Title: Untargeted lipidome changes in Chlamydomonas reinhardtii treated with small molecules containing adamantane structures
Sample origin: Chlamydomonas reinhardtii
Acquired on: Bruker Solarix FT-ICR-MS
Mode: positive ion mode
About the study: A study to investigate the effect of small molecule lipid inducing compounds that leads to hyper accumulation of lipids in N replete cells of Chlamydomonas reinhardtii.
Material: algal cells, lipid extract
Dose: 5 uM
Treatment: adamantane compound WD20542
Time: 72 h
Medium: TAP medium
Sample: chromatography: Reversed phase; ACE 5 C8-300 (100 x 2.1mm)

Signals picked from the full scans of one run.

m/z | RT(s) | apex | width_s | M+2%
385.257 | 1408 | 8.8e6 | 11 | -
854.412 | 1409 | 2.2e7 | 11 | 14
1691.037 | 1409 | 2.0e7 | 10 | 51
770.445 | 1409 | 1.9e7 | 12 | 13
427.249 | 1409 | 1.0e7 | 11 | -
837.499 | 1409 | 9.8e6 | 6 | -
577.494 | 1409 | 1.6e7 | 11 | 10
1607.032 | 1409 | 1.3e7 | 9 | 54
854.521 | 1410 | 3.5e7 | 11 | -
577.509 | 1410 | 1.8e7 | 10 | 9
854.476 | 1411 | 3.0e7 | 12 | 13
770.560 | 1411 | 5.1e7 | 11 | 14
754.546 | 1412 | 5.6e7 | 15 | 12
1601.000 | 1412 | 2.7e7 | 9 | 51
871.403 | 1412 | 1.7e7 | 11 | 19
435.746 | 1412 | 8.6e6 | 11 | -
854.554 | 1413 | 6.2e7 | 13 | -
837.528 | 1413 | 1.8e7 | 12 | 12
575.479 | 1413 | 1.0e7 | 11 | 102
1647.008 | 1413 | 3.7e7 | 12 | 65
871.471 | 1413 | 2.9e7 | 11 | 19
764.527 | 1413 | 2.4e7 | 9 | -
1645.997 | 1413 | 1.5e7 | 11 | -
575.494 | 1414 | 1.3e7 | 11 | -
871.551 | 1415 | 6.6e7 | 11 | 18
764.500 | 1415 | 1.6e7 | 11 | -
1639.970 | 1416 | 4.7e7 | 9 | -
1729.997 | 1416 | 1.7e7 | 10 | 78
754.481 | 1416 | 1.2e7 | 6 | -
467.317 | 1421 | 8.4e6 | 11 | -
934.620 | 1422 | 1.3e8 | 12 | 16
934.528 | 1423 | 8.6e7 | 14 | 17
934.452 | 1423 | 4.9e7 | 15 | 18
467.278 | 1423 | 2.4e7 | 15 | -
467.297 | 1423 | 1.5e7 | 13 | -
934.390 | 1423 | 1.1e7 | 15 | 22
893.520 | 1424 | 1.6e8 | 39 | 33
1810.073 | 1424 | 8.7e6 | 12 | 95
936.595 | 1427 | 1.4e7 | 9 | -
892.513 | 1427 | 1.2e7 | 32 | -
1615.966 | 1427 | 1.0e7 | 11 | 76
1785.710 | 1427 | 1.1e7 | 16 | -
752.563 | 1427 | 8.7e6 | 26 | -
917.555 | 1428 | 1.0e7 | 28 | 20
885.531 | 1429 | 2.9e7 | 15 | 20
752.589 | 1429 | 1.8e7 | 15 | -
766.545 | 1429 | 1.2e7 | 11 | -
1641.988 | 1430 | 4.9e7 | 11 | 83
1646.066 | 1430 | 2.0e7 | 15 | -
885.444 | 1431 | 1.7e7 | 13 | 20
766.520 | 1431 | 9.7e6 | 11 | -
885.377 | 1431 | 8.6e6 | 15 | 21
885.496 | 1431 | 8.9e6 | 3 | -
1777.986 | 1432 | 1.2e7 | 15 | 98
734.576 | 1432 | 1.2e7 | 15 | 12
753.592 | 1433 | 8.5e6 | 14 | -
1087.535 | 1433 | 9.2e6 | 45 | -
885.483 | 1435 | 8.6e6 | 6 | -
893.485 | 1438 | 1.3e8 | 17 | 30
1785.673 | 1438 | 1.5e7 | 9 | -
1785.359 | 1438 | 1.2e7 | 22 | -
893.434 | 1439 | 1.2e8 | 35 | 32
893.366 | 1439 | 7.4e7 | 34 | 34
1785.979 | 1439 | 4.3e7 | 24 | -
446.730 | 1439 | 4.0e7 | 33 | -
446.747 | 1439 | 2.2e7 | 35 | -
446.759 | 1439 | 1.3e7 | 16 | -
892.423 | 1439 | 9.6e6 | 23 | -
892.477 | 1439 | 8.5e6 | 14 | -
1554.437 | 1442 | 8.8e6 | 11 | -
1554.908 | 1443 | 4.6e7 | 11 | -
1648.909 | 1443 | 8.9e6 | 3 | -
1555.443 | 1445 | 2.0e7 | 13 | 68
663.409 | 1447 | 1.4e7 | 9 | 13
1555.678 | 1447 | 1.1e7 | 7 | 69
896.440 | 1447 | 9.7e6 | 7 | -
1555.913 | 1447 | 1.3e8 | 12 | 73
1648.016 | 1448 | 4.5e7 | 7 | -
663.442 | 1448 | 2.7e7 | 11 | 12
1787.910 | 1448 | 1.4e7 | 3 | -
1647.751 | 1448 | 8.6e6 | 7 | -
772.578 | 1449 | 5.4e7 | 9 | 13
1640.995 | 1449 | 9.6e6 | 8 | -
680.467 | 1449 | 9.4e6 | 11 | -
772.510 | 1449 | 2.8e7 | 7 | 12
1527.084 | 1449 | 2.2e7 | 6 | 46
748.528 | 1449 | 1.2e7 | 9 | -
1623.013 | 1449 | 9.1e6 | 9 | 87
772.552 | 1450 | 5.0e7 | 7 | 14
772.459 | 1450 | 2.3e7 | 9 | 13
386.265 | 1450 | 1.2e7 | 8 | -
1342.875 | 1450 | 8.4e6 | 9 | 43
960.637 | 1451 | 1.1e7 | 7 | 19
1632.976 | 1451 | 1.0e7 | 9 | 80
730.546 | 1452 | 3.1e7 | 11 | 12
1691.144 | 1452 | 8.9e6 | 9 | 58
869.535 | 1453 | 2.6e7 | 9 | -
740.508 | 1453 | 2.6e7 | 11 | 12
917.556 | 1453 | 8.6e6 | 11 | 24
910.624 | 1454 | 1.1e7 | 7 | 17
740.445 | 1455 | 9.0e6 | 13 | -
1659.074 | 1457 | 2.0e7 | 19 | 57
740.482 | 1458 | 1.2e7 | 10 | 15
936.606 | 1460 | 2.1e8 | 4 | -
1854.950 | 1460 | 1.5e7 | 7 | 66
1855.202 | 1461 | 3.1e7 | 15 | 65
468.358 | 1461 | 1.1e7 | 4 | -
936.550 | 1461 | 3.8e8 | 15 | 10
936.639 | 1461 | 2.7e8 | 17 | 18
936.467 | 1461 | 1.0e8 | 19 | 19
468.308 | 1461 | 6.9e7 | 12 | -
468.327 | 1461 | 2.2e7 | 15 | -
469.287 | 1461 | 1.3e7 | 17 | -
871.511 | 1463 | 3.7e7 | 5 | 21
312.219 | 1463 | 1.0e7 | 16 | -
756.539 | 1463 | 1.5e8 | 11 | -
378.282 | 1463 | 1.5e7 | 18 | -
312.213 | 1463 | 1.4e7 | 13 | -
468.287 | 1464 | 7.4e7 | 19 | -
936.398 | 1464 | 4.5e7 | 17 | 15
234.162 | 1464 | 1.3e7 | 13 | -
936.299 | 1464 | 8.7e6 | 13 | -
312.228 | 1465 | 1.1e7 | 13 | -
756.450 | 1465 | 4.8e7 | 25 | 14
814.613 | 1465 | 1.4e7 | 19 | 17
312.203 | 1466 | 1.2e7 | 18 | -
468.355 | 1466 | 1.2e7 | 7 | -
756.501 | 1468 | 1.2e8 | 16 | 12
378.259 | 1468 | 3.4e7 | 22 | -
378.272 | 1468 | 2.1e7 | 17 | -
756.401 | 1469 | 2.2e7 | 18 | 14
814.540 | 1470 | 8.6e6 | 16 | 19
756.561 | 1471 | 2.5e8 | 13 | 14
704.533 | 1471 | 4.8e7 | 11 | 11
378.314 | 1471 | 9.3e6 | 7 | -
872.557 | 1472 | 9.1e7 | 18 | 8
871.404 | 1473 | 7.3e7 | 21 | -
872.532 | 1474 | 1.4e8 | 5 | -
1743.736 | 1474 | 9.6e6 | 5 | -
756.535 | 1475 | 3.8e7 | 7 | -
217.890 | 1475 | 1.7e7 | 20 | -
435.749 | 1476 | 7.9e7 | 37 | -
873.533 | 1476 | 5.1e7 | 29 | -
1742.941 | 1476 | 4.2e7 | 3 | -
290.525 | 1477 | 1.4e7 | 7 | -
1622.034 | 1477 | 8.7e6 | 9 | 50
290.842 | 1477 | 8.6e6 | 33 | -
704.478 | 1477 | 1.1e7 | 13 | -
774.532 | 1479 | 1.6e7 | 11 | -
1742.913 | 1479 | 6.1e7 | 3 | -
1628.062 | 1479 | 2.1e7 | 11 | 52
774.594 | 1480 | 3.2e7 | 9 | 13
435.731 | 1480 | 1.1e7 | 16 | -
217.886 | 1480 | 9.1e6 | 11 | -
1742.196 | 1481 | 1.2e7 | 3 | -
871.218 | 1481 | 1.3e7 | 9 | -
1742.057 | 1483 | 1.6e8 | 21 | -
1533.947 | 1483 | 1.4e7 | 31 | 62
1742.882 | 1485 | 7.7e7 | 8 | -
1741.903 | 1486 | 6.8e7 | 14 | -
1741.464 | 1486 | 3.6e7 | 21 | 78
1741.755 | 1487 | 6.1e7 | 11 | -
1744.064 | 1487 | 1.4e8 | 20 | 15
435.810 | 1487 | 3.4e7 | 13 | -
1744.769 | 1487 | 1.7e7 | 8 | -
436.231 | 1487 | 9.3e6 | 27 | -
1743.697 | 1488 | 3.9e7 | 16 | -
870.911 | 1488 | 2.7e7 | 17 | -
872.213 | 1488 | 8.7e6 | 23 | -
871.503 | 1489 | 1.2e9 | 21 | -
872.478 | 1489 | 3.5e8 | 25 | 5
435.795 | 1489 | 6.9e7 | 19 | -
436.267 | 1489 | 6.4e7 | 25 | -
436.249 | 1489 | 6.2e7 | 31 | -
290.530 | 1489 | 5.9e7 | 7 | -
290.525 | 1489 | 3.9e7 | 8 | -
1741.144 | 1489 | 1.8e7 | 17 | -
217.902 | 1489 | 1.6e7 | 5 | -
436.766 | 1489 | 1.5e7 | 25 | -
290.509 | 1489 | 1.4e7 | 35 | -
436.296 | 1489 | 1.3e7 | 23 | -
874.536 | 1489 | 1.3e7 | 29 | -
217.895 | 1489 | 1.3e7 | 8 | -
870.984 | 1489 | 1.3e7 | 13 | -
1742.274 | 1489 | 1.3e7 | 18 | -
174.318 | 1489 | 1.2e7 | 7 | -
1744.472 | 1489 | 1.2e7 | 21 | 11
218.140 | 1489 | 1.1e7 | 23 | -
290.550 | 1489 | 1.1e7 | 7 | -
218.135 | 1489 | 8.8e6 | 27 | -
871.555 | 1489 | 2.7e8 | 19 | 23
290.541 | 1490 | 3.1e7 | 19 | -
871.055 | 1491 | 1.2e7 | 20 | -
435.770 | 1491 | 1.5e8 | 24 | -
435.815 | 1492 | 2.6e7 | 7 | -
871.695 | 1492 | 1.2e7 | 12 | -
872.407 | 1493 | 6.7e7 | 35 | 7
871.217 | 1493 | 1.2e7 | 9 | -
1741.748 | 1495 | 3.1e7 | 3 | -
435.806 | 1495 | 3.3e7 | 5 | -
290.518 | 1495 | 2.2e7 | 26 | -
1490.025 | 1495 | 1.2e7 | 6 | -
435.825 | 1496 | 2.1e7 | 5 | -
217.890 | 1496 | 1.7e7 | 9 | -
1744.928 | 1496 | 1.1e7 | 5 | -
1466.030 | 1496 | 9.4e6 | 9 | 55
290.545 | 1497 | 1.7e7 | 7 | -
636.531 | 1497 | 1.6e7 | 5 | -
938.622 | 1498 | 9.5e6 | 5 | 20
938.555 | 1498 | 8.6e6 | 8 | 20
732.503 | 1499 | 2.2e7 | 9 | -
871.404 | 1499 | 8.0e7 | 15 | -
636.544 | 1500 | 1.8e7 | 4 | 11
1231.033 | 1500 | 1.6e7 | 9 | 40
938.655 | 1501 | 8.6e6 | 10 | -
871.526 | 1501 | 2.3e8 | 5 | -
706.547 | 1501 | 4.4e7 | 9 | 11
435.777 | 1501 | 2.7e7 | 5 | -
577.510 | 1504 | 1.5e7 | 15 | 9
759.582 | 1505 | 2.6e7 | 9 | -
706.450 | 1506 | 9.2e6 | 15 | -
732.534 | 1507 | 5.4e7 | 8 | -
1207.032 | 1507 | 4.5e7 | 13 | 34
612.545 | 1507 | 2.3e7 | 16 | 9
1206.751 | 1507 | 1.1e7 | 12 | 36
706.494 | 1508 | 1.2e7 | 21 | -
743.502 | 1509 | 1.8e7 | 6 | -
1337.004 | 1510 | 2.8e7 | 11 | 39
758.552 | 1511 | 1.8e8 | 7 | 11
1483.770 | 1514 | 1.4e7 | 5 | -
1485.009 | 1514 | 6.1e7 | 13 | 16
1483.575 | 1514 | 1.8e7 | 13 | -
1484.579 | 1514 | 1.6e7 | 13 | 16
758.465 | 1515 | 6.4e7 | 38 | -
742.525 | 1515 | 5.8e7 | 15 | 11
371.253 | 1515 | 1.4e7 | 15 | -
742.465 | 1516 | 8.7e7 | 16 | 11
759.584 | 1516 | 6.2e7 | 22 | -
742.415 | 1516 | 3.8e7 | 17 | 10
371.240 | 1516 | 2.4e7 | 17 | -
1484.005 | 1516 | 7.4e7 | 13 | -
742.365 | 1516 | 1.9e7 | 17 | -
371.260 | 1516 | 1.4e7 | 15 | -
601.507 | 1516 | 9.9e6 | 16 | -
252.864 | 1517 | 1.6e7 | 7 | -
758.359 | 1517 | 8.7e6 | 6 | -
379.303 | 1518 | 2.8e7 | 13 | -
816.556 | 1518 | 1.4e7 | 28 | -
742.497 | 1518 | 9.0e7 | 18 | -
759.468 | 1518 | 4.2e7 | 31 | -
379.768 | 1518 | 3.6e7 | 23 | -
817.605 | 1518 | 1.0e7 | 30 | -
1445.991 | 1519 | 1.4e7 | 13 | 42
758.581 | 1520 | 1.2e8 | 23 | -
252.865 | 1520 | 1.9e7 | 9 | -
252.874 | 1520 | 1.6e7 | 11 | -
758.523 | 1520 | 5.2e8 | 15 | 7
379.282 | 1520 | 8.6e7 | 15 | -
379.267 | 1520 | 5.7e7 | 31 | -
252.858 | 1520 | 1.6e7 | 19 | -
189.645 | 1520 | 1.3e7 | 14 | -
816.603 | 1521 | 1.9e7 | 27 | -
760.470 | 1521 | 1.1e7 | 29 | -
760.560 | 1526 | 2.1e7 | 17 | -
1490.082 | 1526 | 1.2e7 | 15 | -
732.459 | 1529 | 7.4e7 | 33 | -
244.202 | 1529 | 2.3e7 | 9 | -
366.309 | 1529 | 2.2e7 | 6 | -
734.413 | 1529 | 9.3e6 | 18 | -
1464.071 | 1530 | 1.3e7 | 15 | 57
732.565 | 1531 | 1.3e8 | 27 | -
790.546 | 1531 | 1.7e7 | 19 | -
244.207 | 1531 | 1.1e7 | 3 | -
732.513 | 1532 | 8.4e8 | 10 | 4
366.275 | 1532 | 1.3e8 | 10 | -
732.414 | 1532 | 1.1e8 | 12 | -
366.261 | 1532 | 7.1e7 | 25 | -
366.297 | 1532 | 4.4e7 | 11 | -
244.194 | 1532 | 3.5e7 | 11 | -
366.775 | 1532 | 2.6e7 | 17 | -
244.187 | 1532 | 2.1e7 | 13 | -
183.142 | 1532 | 1.8e7 | 12 | -
244.181 | 1532 | 1.5e7 | 9 | -
244.176 | 1532 | 1.3e7 | 10 | -
183.147 | 1532 | 1.2e7 | 15 | -
183.139 | 1532 | 9.9e6 | 11 | -
734.572 | 1533 | 1.7e7 | 23 | -
860.633 | 1533 | 1.1e7 | 18 | 30
733.461 | 1534 | 4.2e7 | 28 | -
734.545 | 1534 | 2.2e7 | 28 | -
790.590 | 1535 | 2.0e7 | 22 | 18
733.568 | 1536 | 5.8e7 | 29 | -
884.685 | 1536 | 1.4e7 | 9 | -
860.576 | 1536 | 8.9e6 | 16 | -
244.197 | 1538 | 1.2e7 | 6 | -
871.542 | 1538 | 1.5e7 | 12 | 20
849.656 | 1540 | 8.5e6 | 14 | -
884.704 | 1541 | 2.1e7 | 13 | -
884.625 | 1544 | 1.8e7 | 17 | -
884.559 | 1544 | 9.6e6 | 20 | -
871.504 | 1546 | 1.1e7 | 4 | -
886.671 | 1550 | 1.0e7 | 5 | -
871.524 | 1552 | 1.2e7 | 10 | -
862.641 | 1553 | 9.3e6 | 12 | -
720.541 | 1554 | 9.3e6 | 13 | 12
708.539 | 1558 | 1.7e7 | 13 | 13
886.720 | 1558 | 1.5e7 | 29 | -
886.573 | 1558 | 9.1e6 | 19 | -
708.513 | 1564 | 1.5e7 | 5 | 13
886.635 | 1564 | 9.6e6 | 32 | -
708.564 | 1564 | 2.0e7 | 19 | 11
708.465 | 1566 | 9.7e6 | 23 | 12
380.296 | 1570 | 1.1e7 | 5 | -
734.473 | 1571 | 5.6e7 | 16 | -
818.573 | 1571 | 9.6e6 | 15 | -
735.557 | 1572 | 5.9e7 | 9 | -
760.485 | 1573 | 5.3e7 | 39 | 15
760.596 | 1574 | 7.4e7 | 5 | 15
736.587 | 1574 | 1.2e7 | 16 | -
888.659 | 1574 | 9.2e6 | 25 | -
812.615 | 1575 | 2.1e7 | 13 | 18
708.511 | 1575 | 1.9e7 | 13 | 12
812.567 | 1575 | 1.4e7 | 13 | 19
380.276 | 1576 | 4.5e7 | 20 | -
795.589 | 1576 | 8.4e6 | 14 | -
735.476 | 1576 | 3.5e7 | 15 | -
818.622 | 1576 | 1.5e7 | 19 | -
380.790 | 1577 | 1.6e7 | 14 | -
761.573 | 1578 | 9.5e7 | 10 | -
244.873 | 1578 | 5.7e7 | 3 | -
183.646 | 1578 | 2.4e7 | 6 | -
244.879 | 1578 | 2.3e7 | 3 | -
244.848 | 1578 | 1.8e7 | 5 | -
183.643 | 1578 | 1.2e7 | 6 | -
380.261 | 1578 | 1.2e7 | 31 | -
761.539 | 1578 | 1.2e8 | 13 | 4
367.270 | 1578 | 1.2e8 | 5 | -
760.422 | 1578 | 6.9e7 | 32 | 12
253.531 | 1578 | 1.4e7 | 10 | -
367.285 | 1579 | 2.9e8 | 4 | -
244.867 | 1579 | 8.6e7 | 3 | -
244.860 | 1579 | 3.8e7 | 5 | -
183.654 | 1579 | 2.5e7 | 3 | -
183.659 | 1579 | 1.8e7 | 3 | -
708.543 | 1579 | 1.5e7 | 15 | -
734.297 | 1579 | 9.1e6 | 5 | -
762.585 | 1580 | 2.6e7 | 25 | -
888.722 | 1580 | 2.0e7 | 17 | -
183.647 | 1580 | 1.5e7 | 3 | -
183.663 | 1580 | 9.8e6 | 3 | -
253.541 | 1580 | 1.4e7 | 3 | -
760.586 | 1581 | 1.2e8 | 25 | -
253.549 | 1581 | 1.9e7 | 5 | -
380.314 | 1582 | 3.1e7 | 21 | -
735.646 | 1582 | 2.5e7 | 20 | -
889.725 | 1582 | 1.3e7 | 19 | -
708.534 | 1582 | 1.3e7 | 5 | -
737.537 | 1582 | 9.0e6 | 11 | -
245.181 | 1582 | 9.0e6 | 7 | -
244.884 | 1582 | 4.9e7 | 5 | -
245.194 | 1582 | 1.8e7 | 11 | -
245.214 | 1582 | 8.8e6 | 3 | -
734.463 | 1583 | 4.0e7 | 15 | -
245.203 | 1583 | 3.1e7 | 4 | -
734.328 | 1583 | 1.4e7 | 4 | -
1605.239 | 1583 | 1.2e7 | 13 | 72
380.272 | 1583 | 9.9e6 | 3 | -
760.560 | 1584 | 6.9e8 | 20 | -
761.593 | 1584 | 6.8e7 | 17 | -
380.295 | 1584 | 6.3e7 | 27 | -
380.331 | 1584 | 2.2e7 | 20 | -
253.550 | 1584 | 2.0e7 | 16 | -
253.542 | 1584 | 1.6e7 | 17 | -
244.877 | 1584 | 1.9e8 | 7 | -
245.219 | 1584 | 2.2e7 | 3 | -
183.899 | 1585 | 1.0e7 | 11 | -
761.568 | 1586 | 2.1e8 | 19 | -
761.496 | 1586 | 3.1e7 | 20 | -
380.800 | 1586 | 2.0e7 | 19 | -
380.818 | 1586 | 9.8e6 | 19 | -
1494.062 | 1588 | 4.9e7 | 13 | -
183.665 | 1588 | 1.7e7 | 9 | -
1468.771 | 1588 | 1.3e7 | 17 | -
1471.135 | 1588 | 2.1e7 | 22 | -
1467.684 | 1588 | 1.5e7 | 27 | -
245.198 | 1589 | 3.0e7 | 7 | -
1468.923 | 1589 | 2.0e7 | 15 | -
734.507 | 1590 | 1.6e8 | 28 | -
792.613 | 1590 | 3.6e7 | 10 | -
1468.494 | 1590 | 1.2e7 | 13 | -
1468.053 | 1590 | 2.0e8 | 16 | -
1469.024 | 1590 | 1.1e8 | 11 | -
735.685 | 1590 | 2.5e7 | 15 | -
1467.791 | 1590 | 2.4e7 | 15 | -
1468.312 | 1590 | 2.0e7 | 5 | -
1467.526 | 1590 | 9.7e6 | 17 | -
734.090 | 1590 | 8.8e6 | 13 | -
367.272 | 1591 | 1.7e8 | 35 | -
1469.122 | 1591 | 1.2e8 | 21 | -
183.908 | 1591 | 1.8e7 | 15 | -
